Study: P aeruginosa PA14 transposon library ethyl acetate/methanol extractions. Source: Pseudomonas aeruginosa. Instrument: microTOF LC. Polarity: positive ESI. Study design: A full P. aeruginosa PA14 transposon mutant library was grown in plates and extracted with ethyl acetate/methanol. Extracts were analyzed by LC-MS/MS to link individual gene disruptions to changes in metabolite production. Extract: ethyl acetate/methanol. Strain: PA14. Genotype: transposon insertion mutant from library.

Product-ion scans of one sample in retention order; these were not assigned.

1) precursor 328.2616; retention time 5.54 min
#m/z	Intensity
72.961	3.2
85.030	3.9
90.948	3.0
116.986	8.3
133.048	3.3
135.114	3.6
142.997	3.4
158.055	3.4
159.068	16.7
160.078	6.1
161.074	4.9
172.068	7.9
173.083	5.6
184.075	15.2
185.079	14.0
187.032	2.9
191.047	4.2
195.013	2.9
199.062	3.6
200.995	2.9
213.091	3.0
217.075	3.3
220.061	3.0
221.112	3.0
227.094	3.8
237.106	4.4
245.103	7.2
255.165	3.2
269.107	6.2
272.124	4.8
273.137	5.6
274.136	4.4
291.152	5.3
299.068	3.1
326.246	38.5
328.264	100.0

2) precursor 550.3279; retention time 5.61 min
#m/z	Intensity
152.054	8.9
153.126	37.5
169.044	8.9
179.144	10.1
183.001	13.4
185.011	8.5
187.058	11.5
203.016	14.3
203.097	18.8
211.128	57.3
235.105	9.9
237.145	10.1
245.043	18.3
251.094	8.7
260.167	15.7
263.045	20.2
263.118	14.3
271.126	12.9
286.181	28.9
287.120	25.8
290.134	12.0
301.133	12.2
305.132	16.2
306.138	8.7
313.103	16.9
316.217	8.5
323.129	10.1
331.142	17.6
357.189	76.5
391.162	17.8
407.276	100.0
409.171	32.6
423.248	9.6
425.247	12.2
437.226	10.8
441.354	9.9

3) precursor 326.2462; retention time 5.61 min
#m/z	Intensity
95.069	2.2
98.974	4.7
131.004	1.9
132.042	1.8
137.002	1.9
138.844	1.9
140.989	2.3
146.028	4.9
147.987	2.2
157.055	1.9
158.991	3.1
159.068	11.5
160.070	3.3
168.080	5.5
172.070	18.9
173.080	3.9
174.049	1.7
175.064	2.1
184.075	27.3
185.020	2.0
185.079	16.1
186.085	5.5
187.058	2.7
198.089	7.3
203.064	3.6
213.114	3.7
221.099	7.7
227.102	3.7
235.096	3.8
245.108	3.3
253.102	2.4
271.130	6.2
272.124	2.1
273.128	1.9
289.130	2.5
326.247	100.0

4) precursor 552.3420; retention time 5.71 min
#m/z	Intensity
85.025	61.6
98.968	22.1
153.003	17.4
153.135	36.3
163.142	17.4
171.134	23.2
173.009	16.8
181.157	27.9
184.106	16.8
203.026	27.4
207.011	53.2
211.127	69.5
218.099	16.8
239.155	35.8
258.155	16.8
263.043	38.9
272.156	24.2
287.127	17.4
305.123	25.8
313.090	32.1
329.125	17.9
340.315	24.2
341.209	17.4
347.133	27.4
357.186	80.0
358.191	21.1
382.166	18.4
383.201	22.1
385.222	33.7
396.161	17.9
407.277	17.9
409.290	100.0
410.289	20.5
425.260	27.9
443.257	25.3
535.328	25.3

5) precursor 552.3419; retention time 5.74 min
#m/z	Intensity
85.024	13.0
93.076	11.5
102.090	11.5
135.121	18.2
171.136	26.9
172.138	13.4
181.156	11.5
184.046	11.9
199.172	15.4
201.005	13.4
208.079	12.3
209.082	11.9
211.133	94.9
231.123	15.4
245.026	15.8
245.133	19.0
246.102	15.8
255.123	17.4
260.164	14.6
263.033	18.6
270.189	16.2
286.181	14.6
287.102	11.9
323.938	12.6
327.054	12.6
333.145	14.2
357.191	100.0
366.245	13.0
385.225	25.3
407.281	19.8
409.294	72.7
413.209	13.0
425.241	24.9
474.272	14.2
494.302	13.4
535.327	22.9

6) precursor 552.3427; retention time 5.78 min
#m/z	Intensity
129.049	18.3
153.123	23.0
176.998	17.8
185.012	18.3
189.148	14.7
195.013	17.3
199.170	27.2
201.176	18.3
211.129	39.8
229.155	21.5
239.162	36.1
244.131	15.7
245.036	19.9
260.163	14.1
263.116	19.9
268.171	18.3
276.135	15.7
278.172	16.7
303.183	16.7
305.151	15.2
305.675	22.5
317.125	16.7
331.066	19.4
357.184	70.7
360.671	17.3
371.132	22.5
385.242	27.2
407.297	26.2
409.291	100.0
413.220	18.3
424.210	15.7
425.261	23.0
437.223	26.7
439.228	14.7
443.264	24.6
550.620	21.5

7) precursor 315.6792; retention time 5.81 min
#m/z	Intensity
113.964	11.5
130.072	15.2
146.055	27.9
159.066	22.4
160.077	13.3
165.005	19.4
171.069	18.2
172.071	20.0
172.967	15.2
174.059	15.2
175.063	100.0
176.074	13.9
177.006	12.1
177.082	11.5
184.115	13.3
186.056	18.8
187.931	11.5
188.067	59.4
189.013	20.0
202.076	30.9
203.088	17.6
233.070	18.2
240.060	17.0
245.103	12.1
259.119	16.4
270.099	11.5
286.181	23.0
296.319	13.9
306.176	11.5
313.243	12.1

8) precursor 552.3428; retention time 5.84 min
#m/z	Intensity
85.026	13.4
135.116	14.7
139.159	6.7
153.123	10.6
158.994	10.8
169.044	14.9
181.158	11.8
185.085	6.7
187.052	14.9
193.104	6.3
199.169	11.0
200.174	6.5
201.000	11.5
211.130	35.7
219.013	9.9
239.166	13.0
245.035	9.1
246.102	8.9
255.143	7.0
263.042	12.2
263.113	7.9
268.164	7.4
273.142	8.1
281.071	6.5
291.146	7.9
298.197	7.0
305.128	15.1
317.127	10.5
331.148	7.4
357.188	54.9
385.222	18.7
409.174	14.9
409.292	100.0
425.264	7.0
443.271	13.5
535.324	9.6

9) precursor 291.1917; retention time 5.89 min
#m/z	Intensity
116.049	5.6
130.064	4.6
131.069	4.6
143.058	5.3
146.063	6.6
158.055	12.9
159.066	27.4
160.072	5.8
162.046	5.6
168.081	6.8
170.057	7.3
171.078	8.5
175.062	51.2
176.065	21.4
177.065	8.5
187.096	5.6
188.074	17.2
196.074	6.8
198.096	9.5
200.111	7.5
229.126	8.7
247.123	7.5
253.141	6.3
256.132	5.3
270.176	4.6
271.200	6.8
272.208	5.3
288.199	36.6
289.199	100.0

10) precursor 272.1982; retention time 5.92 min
#m/z	Intensity
118.042	7.9
119.083	9.3
120.037	9.5
145.055	7.9
159.064	35.7
160.072	7.7
162.079	6.1
168.081	10.8
169.108	9.3
172.075	18.0
173.076	8.2
174.063	7.7
175.068	31.2
183.061	5.8
184.075	28.1
185.089	22.2
186.056	4.8
192.069	6.1
194.017	8.7
200.102	10.6
212.107	9.3
228.133	6.1
229.145	8.7
270.187	21.7
272.202	100.0

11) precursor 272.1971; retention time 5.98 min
#m/z	Intensity
120.052	9.1
131.070	10.6
159.069	90.9
160.074	27.2
168.082	8.7
169.083	9.4
172.075	38.5
175.061	32.1
176.058	7.9
184.076	42.6
184.158	11.7
185.079	18.9
186.057	13.6
201.973	13.2
202.091	7.2
270.186	100.0

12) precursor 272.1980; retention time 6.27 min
#m/z	Intensity
147.066	6.0
158.055	5.3
159.069	31.6
160.073	14.0
162.046	8.9
168.081	4.4
172.072	24.9
173.085	4.7
174.101	6.2
175.061	9.1
176.066	7.1
184.073	33.1
185.085	32.0
186.055	4.4
187.058	8.4
188.071	6.7
189.069	13.1
196.074	4.2
270.185	37.5
272.200	100.0

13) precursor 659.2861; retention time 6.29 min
#m/z	Intensity
189.007	4.8
227.104	7.3
230.160	8.7
271.084	5.6
333.157	5.1
342.199	9.4
399.161	8.0
432.242	6.3
445.259	5.1
583.279	8.5
657.417	5.8
659.289	100.0

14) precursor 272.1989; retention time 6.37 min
#m/z	Intensity
150.073	12.3
158.055	17.5
159.069	92.9
160.075	38.3
168.082	18.2
170.063	16.2
172.077	60.4
173.085	17.5
183.977	13.6
184.074	77.3
185.085	26.0
186.088	33.1
189.982	15.6
190.245	13.6
194.080	26.0
197.111	16.9
198.095	35.7
222.118	17.5
270.183	100.0

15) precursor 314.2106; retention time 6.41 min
#m/z	Intensity
146.058	45.4
147.066	37.0
156.081	34.3
158.055	31.5
161.041	22.2
173.084	24.1
174.045	24.1
175.062	100.0
176.070	25.9
182.062	34.3
184.076	59.3
186.055	76.9
188.067	89.9
189.077	47.2
201.077	22.2
202.081	17.6
210.091	22.2
256.152	18.5
260.053	18.5
272.198	23.1
296.328	52.8
297.351	19.4
298.220	25.9
312.206	20.4

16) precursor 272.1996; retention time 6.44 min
#m/z	Intensity
107.043	13.0
145.055	7.1
157.094	8.4
159.064	96.8
160.066	7.8
168.098	9.7
172.075	43.4
173.076	10.7
175.057	13.3
184.075	100.0
185.080	21.0
186.085	18.8
210.088	9.4
249.000	8.7
270.185	73.5

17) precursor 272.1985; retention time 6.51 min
#m/z	Intensity
108.114	3.2
159.064	26.9
160.083	4.5
168.081	4.5
169.083	5.7
171.061	4.7
172.078	20.1
173.081	11.7
175.059	15.7
178.042	5.9
184.075	12.2
185.078	16.2
198.093	7.0
200.102	3.7
202.217	3.5
214.126	5.5
226.154	6.0
240.129	4.2
270.186	59.9
272.201	100.0

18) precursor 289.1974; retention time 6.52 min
#m/z	Intensity
121.129	6.4
130.071	5.1
146.060	6.3
147.066	7.0
148.080	5.1
158.056	4.4
159.068	29.6
162.054	5.6
168.065	6.4
170.073	6.1
171.069	3.8
174.070	5.1
175.062	100.0
176.068	11.4
184.071	5.3
186.053	13.9
187.059	13.1
188.071	12.4
189.074	8.9
192.069	5.4
199.093	4.1
200.075	3.9
202.089	9.5
203.107	2.8
204.089	4.4
215.087	4.1
218.080	3.9
230.117	3.5
260.156	3.4
270.193	7.4
272.203	5.1
286.105	5.0
286.185	11.5
287.185	29.2
289.199	42.1

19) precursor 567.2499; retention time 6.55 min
#m/z	Intensity
95.079	8.0
111.115	14.9
137.136	5.1
149.129	14.9
157.126	5.1
163.147	7.7
171.128	7.2
193.193	6.0
242.148	7.2
247.239	12.0
262.031	8.7
265.245	13.0
266.064	7.2
267.153	7.2
268.175	5.5
283.256	5.1
284.297	5.8
287.180	9.6
294.058	100.0
295.068	15.7
296.084	6.7
297.066	7.7
299.068	5.5
306.299	5.5
308.165	7.7
314.210	6.5
326.109	5.1
327.042	13.0
365.201	7.2
399.059	7.7
422.256	5.8
438.253	5.1
439.201	5.1
466.269	5.3
529.484	5.3
567.243	14.5

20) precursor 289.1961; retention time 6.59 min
#m/z	Intensity
119.069	7.8
130.050	10.3
134.056	10.7
146.056	44.1
147.062	24.6
148.065	10.0
158.059	14.2
159.065	66.2
159.138	7.1
161.074	10.0
162.054	7.8
172.071	29.2
174.055	10.7
175.060	100.0
176.064	34.2
177.065	8.5
184.132	9.3
186.058	58.4
187.060	47.0
188.068	73.3
189.071	22.4
197.075	8.9
199.085	9.6
200.066	6.8
214.083	12.5
240.178	11.7
242.158	7.8
247.143	18.5
270.187	12.8
271.263	7.8
286.183	42.0
287.183	64.8
289.197	83.3

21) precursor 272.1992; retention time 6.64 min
#m/z	Intensity
119.968	3.0
144.044	5.5
147.066	6.1
156.074	3.6
159.069	50.0
160.045	4.2
172.072	28.7
173.075	9.1
175.066	4.3
182.088	4.0
184.075	30.9
185.084	21.2
186.089	3.9
188.036	3.4
191.884	3.1
198.087	3.7
199.111	3.6
227.143	3.9
228.076	3.4
228.143	4.3
270.186	35.2
272.201	100.0

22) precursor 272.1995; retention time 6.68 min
#m/z	Intensity
89.050	6.0
106.069	8.2
146.062	6.4
158.063	6.6
159.067	31.4
160.076	11.1
168.076	6.6
172.075	11.9
173.078	20.1
175.061	7.3
177.040	5.3
184.075	34.1
185.081	26.1
186.087	21.7
188.071	17.5
198.091	15.9
199.073	4.0
200.099	6.0
270.184	52.4
272.203	100.0

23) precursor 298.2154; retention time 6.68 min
#m/z	Intensity
158.054	10.2
159.066	5.9
160.072	17.2
172.080	10.5
173.084	7.3
177.074	8.6
183.069	6.7
184.073	16.9
185.084	6.2
200.102	7.0
256.199	4.8
286.181	7.0
294.675	8.3
296.206	7.3
298.218	100.0

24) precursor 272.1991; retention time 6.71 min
#m/z	Intensity
94.106	4.7
129.070	5.0
145.047	5.4
159.065	44.5
160.072	8.1
168.080	13.8
168.958	7.4
172.075	17.3
173.076	12.1
175.062	18.3
176.066	3.6
183.063	6.2
184.073	41.0
185.081	17.5
186.092	4.2
187.054	5.4
189.077	4.3
190.086	6.9
198.091	9.3
199.093	7.6
202.090	4.3
270.185	49.3
272.199	100.0

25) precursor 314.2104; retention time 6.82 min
#m/z	Intensity
117.053	16.1
132.041	23.4
146.064	48.4
147.066	16.1
158.054	23.4
162.062	19.4
163.070	22.6
172.079	27.4
174.053	43.5
175.059	100.0
176.066	42.7
186.062	30.6
188.072	61.3
200.066	54.8
202.085	20.2
203.088	19.4
212.116	21.8
214.079	21.0
217.111	16.9
255.143	24.2
296.198	22.6
296.330	82.3
298.132	24.2
312.198	41.1

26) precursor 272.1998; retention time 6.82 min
#m/z	Intensity
146.062	5.3
158.054	4.7
159.066	33.2
164.064	8.3
168.081	10.4
170.992	5.5
172.077	15.3
173.081	12.4
174.042	4.9
182.100	4.7
184.074	60.3
185.081	14.3
186.065	13.4
187.102	6.3
189.077	6.7
198.087	4.1
255.082	5.7
270.188	36.4
272.199	100.0

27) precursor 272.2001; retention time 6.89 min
#m/z	Intensity
118.069	4.1
120.044	6.4
145.047	3.1
146.070	5.8
158.054	5.6
159.067	52.2
160.068	5.3
168.081	15.1
172.075	16.1
174.113	5.6
184.076	51.7
185.080	22.1
186.091	17.7
188.064	4.4
189.112	3.1
198.101	5.0
199.102	4.4
202.099	3.6
212.106	4.1
215.087	5.0
240.148	5.3
242.158	3.0
258.155	3.8
270.185	31.7
272.201	100.0

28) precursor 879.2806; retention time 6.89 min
#m/z	Intensity
116.051	10.3
128.145	2.4
129.150	2.8
172.116	20.2
260.156	2.1
272.155	2.4
286.031	7.2
288.029	3.7
369.329	2.3
471.106	100.0
472.104	19.4
473.103	48.8
474.111	9.6
475.105	6.8
479.714	2.0
558.049	2.1
808.828	2.1

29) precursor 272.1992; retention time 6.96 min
#m/z	Intensity
159.068	30.2
160.075	4.3
162.046	3.7
168.073	4.4
172.077	11.0
173.084	12.2
175.062	26.8
183.069	3.7
184.075	28.4
185.084	13.8
186.078	7.1
198.100	4.0
200.111	4.4
202.090	2.9
214.125	3.8
258.124	5.9
270.186	48.8
272.202	100.0

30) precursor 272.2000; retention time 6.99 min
#m/z	Intensity
144.051	2.9
146.055	5.0
157.974	2.1
158.062	3.2
159.069	25.3
160.071	5.3
171.053	4.4
172.075	17.7
173.096	4.6
174.092	2.8
175.061	4.0
181.083	3.1
184.075	21.9
185.083	8.0
186.091	10.4
187.084	3.6
190.069	4.7
190.949	4.0
191.063	3.1
199.102	5.3
211.068	2.1
270.185	44.2
272.203	100.0
